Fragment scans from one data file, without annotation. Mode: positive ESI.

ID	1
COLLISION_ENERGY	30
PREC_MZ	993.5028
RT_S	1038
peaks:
(70.0642, 25%)
(110.0704, 100%)
(111.0737, 5%)
(235.1181, 10%)
(263.1382, 53%)
(264.1417, 8%)
(273.1338, 7%)
(301.1286, 7%)
(364.1760, 6%)
(382.1871, 14%)
(400.1971, 16%)
(624.3063, 7%)
(835.4302, 5%)
(835.6801, 5%)
(853.1889, 10%)
(853.4395, 9%)
(853.6897, 6%)
(940.4894, 6%)
$$$$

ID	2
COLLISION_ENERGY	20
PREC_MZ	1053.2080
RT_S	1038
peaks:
(80.9432, 4%)
(110.0668, 3%)
(334.1479, 1%)
(352.1578, 18%)
(353.1618, 1%)
(439.1904, 9%)
(615.3381, 2%)
(1047.8708, 1%)
(1053.2075, 100%)
$$$$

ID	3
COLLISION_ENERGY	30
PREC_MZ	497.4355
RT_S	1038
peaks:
(70.0289, 6%)
(70.0653, 100%)
(84.0446, 6%)
(84.0809, 15%)
(86.0966, 11%)
(90.0551, 11%)
(102.0551, 8%)
(110.0713, 6%)
(129.1023, 7%)
(136.0758, 63%)
(147.0765, 10%)
(195.0878, 6%)
(198.1238, 9%)
(239.1140, 40%)
(350.1823, 13%)
(352.1979, 36%)
(353.2009, 6%)
(423.2351, 26%)
$$$$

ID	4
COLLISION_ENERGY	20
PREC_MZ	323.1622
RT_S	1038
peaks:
(82.0647, 1%)
(135.0025, 1%)
(168.1016, 12%)
(169.1050, 1%)
(182.1173, 18%)
(183.1207, 2%)
(186.1123, 2%)
(277.0959, 3%)
(282.2217, 1%)
(282.9047, 2%)
(294.8959, 1%)
(300.9149, 1%)
(314.1574, 1%)
(316.1541, 1%)
(323.1624, 100%)
$$$$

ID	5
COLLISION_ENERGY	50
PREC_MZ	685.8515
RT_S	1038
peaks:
(70.0629, 100%)
(71.0663, 4%)
(72.0786, 11%)
(83.0582, 2%)
(86.0580, 8%)
(86.0943, 11%)
(110.0692, 35%)
(127.0846, 8%)
(143.0795, 3%)
(155.0796, 20%)
(171.0746, 5%)
(209.1015, 3%)
(213.0853, 5%)
(254.1484, 4%)
(263.1374, 8%)
(310.1381, 7%)
(350.1448, 3%)
(352.1243, 2%)
$$$$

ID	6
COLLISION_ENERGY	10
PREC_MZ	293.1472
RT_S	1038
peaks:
(228.9134, 1%)
(229.0744, 2%)
(229.9945, 2%)
(247.0854, 1%)
(248.0054, 1%)
(251.9379, 1%)
(251.9769, 1%)
(252.0908, 1%)
(252.9734, 1%)
(253.0117, 1%)
(269.9617, 1%)
(270.1017, 1%)
(276.1205, 1%)
(287.9851, 1%)
(293.1478, 100%)
$$$$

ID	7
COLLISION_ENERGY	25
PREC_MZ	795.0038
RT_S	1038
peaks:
(70.0648, 41%)
(72.0805, 14%)
(110.0709, 23%)
(263.1386, 100%)
(264.1421, 15%)
(421.7005, 10%)
(422.2021, 4%)
(464.2134, 5%)
(527.7403, 27%)
(528.2418, 16%)
(528.7428, 5%)
(577.2745, 53%)
(577.7760, 34%)
(578.2775, 13%)
(578.7782, 3%)
(785.7522, 4%)
(786.0874, 4%)
(795.0038, 13%)
$$$$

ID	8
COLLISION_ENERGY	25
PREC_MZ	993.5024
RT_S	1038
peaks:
(70.0646, 17%)
(110.0708, 83%)
(263.1384, 100%)
(382.1869, 27%)
(400.1974, 52%)
(624.3065, 19%)
(853.1885, 16%)
(853.4400, 16%)
(893.9548, 15%)
(921.2210, 18%)
(921.4717, 23%)
(921.7220, 16%)
(927.9704, 18%)
(928.2198, 37%)
(928.4703, 37%)
(928.7207, 29%)
(928.9702, 15%)
(993.5030, 62%)
$$$$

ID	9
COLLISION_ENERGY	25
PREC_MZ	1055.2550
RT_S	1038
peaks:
(72.0812, 28%)
(84.0448, 36%)
(101.0713, 51%)
(189.0873, 49%)
(200.1032, 100%)
(201.0873, 74%)
(217.0821, 85%)
(218.1137, 81%)
(240.0981, 35%)
(257.1246, 16%)
(288.1191, 32%)
(311.1353, 14%)
(312.1194, 11%)
(316.1142, 11%)
(328.1618, 40%)
(329.1457, 30%)
(346.1720, 20%)
(400.1826, 12%)
$$$$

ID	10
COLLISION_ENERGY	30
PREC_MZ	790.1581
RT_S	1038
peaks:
(70.0620, 14%)
(84.0777, 22%)
(86.0934, 9%)
(110.0683, 40%)
(120.0778, 17%)
(129.0993, 100%)
(136.0728, 14%)
(187.1051, 15%)
(226.1525, 43%)
(334.1491, 10%)
(352.1596, 35%)
(439.1921, 10%)
(445.7204, 33%)
(446.2219, 16%)
(558.2947, 11%)
(736.8846, 13%)
(737.1352, 11%)
(790.1578, 10%)
$$$$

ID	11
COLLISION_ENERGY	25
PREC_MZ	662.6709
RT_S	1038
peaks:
(70.0648, 62%)
(72.0805, 19%)
(84.0440, 10%)
(101.0706, 15%)
(110.0710, 47%)
(155.0811, 25%)
(172.1076, 11%)
(183.0761, 15%)
(263.1387, 100%)
(264.1423, 14%)
(283.1397, 13%)
(310.1392, 6%)
(311.1344, 14%)
(421.7006, 8%)
(577.2758, 7%)
(659.8363, 8%)
(660.0034, 12%)
(660.1696, 10%)
$$$$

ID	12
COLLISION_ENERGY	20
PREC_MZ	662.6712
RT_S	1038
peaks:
(70.0640, 30%)
(101.0698, 13%)
(110.0701, 13%)
(155.0804, 18%)
(172.1069, 11%)
(183.0753, 13%)
(200.1019, 11%)
(263.1381, 49%)
(283.1391, 19%)
(311.1341, 28%)
(577.2744, 17%)
(577.7767, 11%)
(659.6688, 45%)
(659.8358, 90%)
(660.0026, 100%)
(660.1697, 77%)
(660.3365, 48%)
(660.5037, 22%)
$$$$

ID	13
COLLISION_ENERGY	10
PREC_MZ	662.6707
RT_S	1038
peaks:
(382.1717, 1%)
(577.7754, 2%)
(659.6699, 9%)
(659.8348, 15%)
(660.0021, 26%)
(660.1682, 20%)
(660.3354, 16%)
(660.5017, 5%)
(660.6707, 5%)
(662.6707, 100%)
$$$$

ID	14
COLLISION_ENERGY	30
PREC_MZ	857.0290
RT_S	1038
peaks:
(70.0615, 69%)
(72.0772, 17%)
(110.0678, 69%)
(187.1045, 7%)
(263.1362, 100%)
(264.1397, 14%)
(310.1369, 4%)
(352.1589, 9%)
(400.1956, 4%)
(421.6987, 9%)
(422.2008, 4%)
(464.2117, 5%)
(492.2181, 4%)
(527.7389, 17%)
(528.2403, 12%)
(577.2732, 16%)
(577.7748, 9%)
(783.1509, 4%)
$$$$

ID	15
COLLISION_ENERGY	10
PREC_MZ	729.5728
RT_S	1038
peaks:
(729.0288, 1%)
(729.3691, 2%)
(729.5724, 43%)
(729.7727, 94%)
(729.9728, 100%)
$$$$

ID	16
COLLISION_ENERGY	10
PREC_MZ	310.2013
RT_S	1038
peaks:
(85.0273, 1%)
(245.9191, 1%)
(246.9049, 3%)
(251.1275, 2%)
(263.8556, 1%)
(264.9155, 2%)
(268.8633, 1%)
(268.9533, 14%)
(269.9585, 2%)
(270.1010, 1%)
(283.1744, 1%)
(286.8726, 1%)
(286.9179, 5%)
(286.9336, 2%)
(286.9630, 7%)
(287.8883, 2%)
(287.9714, 4%)
(310.2011, 100%)
$$$$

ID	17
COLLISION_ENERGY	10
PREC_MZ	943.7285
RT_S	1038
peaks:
(943.7294, 46%)
(943.9786, 100%)
$$$$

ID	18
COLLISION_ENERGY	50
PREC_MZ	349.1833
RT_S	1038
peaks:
(55.0527, 6%)
(56.9634, 19%)
(80.9463, 5%)
(82.9434, 7%)
(84.9584, 37%)
(102.9690, 12%)
(120.9795, 7%)
(134.0112, 5%)
(175.9068, 6%)
(176.9372, 7%)
(193.9176, 6%)
(228.8992, 5%)
(246.9099, 12%)
(258.8650, 24%)
(274.9051, 15%)
(276.8754, 17%)
(285.8523, 7%)
(349.1830, 100%)
$$$$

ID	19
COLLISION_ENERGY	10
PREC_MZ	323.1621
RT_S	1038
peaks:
(277.0959, 1%)
(282.2214, 1%)
(282.9049, 5%)
(300.9155, 2%)
(323.1622, 100%)
$$$$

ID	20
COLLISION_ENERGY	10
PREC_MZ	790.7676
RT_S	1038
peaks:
(790.7677, 78%)
(791.1016, 100%)
$$$$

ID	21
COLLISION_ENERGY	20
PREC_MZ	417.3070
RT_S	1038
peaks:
(155.0103, 1%)
(245.0696, 1%)
(246.0730, 1%)
(263.0801, 1%)
(264.0833, 1%)
(265.0860, 1%)
(353.1271, 1%)
(382.2701, 1%)
(417.3068, 100%)
$$$$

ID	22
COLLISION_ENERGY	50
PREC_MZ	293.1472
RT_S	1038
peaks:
(55.9339, 16%)
(56.9644, 82%)
(58.9600, 27%)
(84.9594, 100%)
(102.9699, 28%)
(107.0487, 12%)
(115.9636, 12%)
(116.0016, 19%)
(120.9805, 16%)
(134.0122, 32%)
(136.0078, 16%)
(149.9399, 15%)
(151.0475, 15%)
(180.8879, 29%)
(192.9103, 12%)
(221.9146, 25%)
(226.8934, 16%)
(229.0744, 33%)
$$$$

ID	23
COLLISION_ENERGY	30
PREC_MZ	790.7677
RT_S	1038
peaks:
(84.0811, 95%)
(85.0845, 5%)
(86.0968, 9%)
(101.0713, 5%)
(101.1077, 15%)
(129.1025, 100%)
(130.1058, 6%)
(197.1651, 13%)
(213.1235, 6%)
(224.1760, 6%)
(225.1601, 5%)
(242.1865, 11%)
(353.2185, 6%)
(371.2291, 7%)
(651.8674, 5%)
(753.4068, 4%)
(785.4269, 5%)
(790.7675, 26%)
$$$$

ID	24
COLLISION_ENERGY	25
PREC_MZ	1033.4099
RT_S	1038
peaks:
(72.0807, 21%)
(74.0600, 9%)
(84.0443, 29%)
(85.0283, 8%)
(88.0392, 6%)
(91.0541, 5%)
(101.0709, 16%)
(102.0548, 6%)
(119.0490, 5%)
(120.0654, 22%)
(133.0606, 12%)
(136.0755, 100%)
(137.0788, 6%)
(181.0969, 4%)
(219.1338, 5%)
(223.1076, 6%)
(227.0662, 4%)
(244.0926, 8%)
$$$$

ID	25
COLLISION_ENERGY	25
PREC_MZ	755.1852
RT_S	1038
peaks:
(70.0639, 38%)
(72.0795, 14%)
(110.0700, 23%)
(263.1381, 100%)
(264.1416, 16%)
(421.6999, 11%)
(422.2019, 5%)
(527.7402, 30%)
(528.2416, 17%)
(528.7427, 6%)
(577.2744, 54%)
(577.7759, 34%)
(578.2770, 13%)
(719.3876, 6%)
(719.7233, 6%)
(751.7825, 5%)
(751.9842, 4%)
(755.1842, 57%)
$$$$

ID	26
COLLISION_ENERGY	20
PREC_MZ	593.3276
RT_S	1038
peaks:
(84.0447, 29%)
(86.0967, 9%)
(101.0712, 28%)
(102.0552, 37%)
(120.0810, 100%)
(201.0871, 14%)
(219.1130, 7%)
(244.1530, 10%)
(314.6688, 8%)
(317.6871, 37%)
(318.1886, 13%)
(350.1869, 10%)
(353.2050, 13%)
(359.2401, 48%)
(360.2437, 9%)
(414.2166, 10%)
(487.2985, 79%)
(488.3013, 18%)
$$$$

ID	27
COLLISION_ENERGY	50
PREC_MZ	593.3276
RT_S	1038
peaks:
(70.0654, 20%)
(84.0447, 100%)
(84.0811, 82%)
(86.0967, 26%)
(101.0712, 39%)
(102.0552, 21%)
(112.0872, 11%)
(115.0868, 8%)
(120.0810, 94%)
(121.0844, 7%)
(129.0661, 9%)
(129.1025, 34%)
(155.0817, 7%)
(195.1130, 7%)
(246.1563, 9%)
(359.2402, 8%)
(374.2146, 8%)
(487.2986, 9%)
$$$$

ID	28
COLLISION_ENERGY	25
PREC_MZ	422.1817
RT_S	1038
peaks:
(85.0285, 28%)
(86.0966, 100%)
(97.0285, 8%)
(115.0390, 11%)
(124.0757, 7%)
(130.0651, 14%)
(132.0808, 37%)
(159.0917, 90%)
(160.0951, 7%)
(170.0600, 74%)
(171.0638, 10%)
(175.0600, 7%)
(219.0863, 39%)
(357.1257, 7%)
(366.1411, 13%)
(413.6681, 36%)
(414.1694, 17%)
(422.1812, 57%)
$$$$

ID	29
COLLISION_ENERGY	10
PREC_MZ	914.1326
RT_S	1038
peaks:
(914.1314, 63%)
(914.4663, 100%)
$$$$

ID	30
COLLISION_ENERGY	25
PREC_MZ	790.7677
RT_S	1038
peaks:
(84.0812, 17%)
(86.0968, 2%)
(101.1077, 4%)
(129.1025, 34%)
(130.1059, 2%)
(197.1650, 2%)
(242.1865, 5%)
(371.2292, 3%)
(500.2713, 2%)
(651.8673, 3%)
(652.3687, 2%)
(753.0720, 3%)
(753.4071, 3%)
(753.7405, 2%)
(785.0933, 6%)
(785.4267, 6%)
(785.7614, 4%)
(790.7676, 100%)
$$$$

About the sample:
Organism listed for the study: Homo sapiens
Study: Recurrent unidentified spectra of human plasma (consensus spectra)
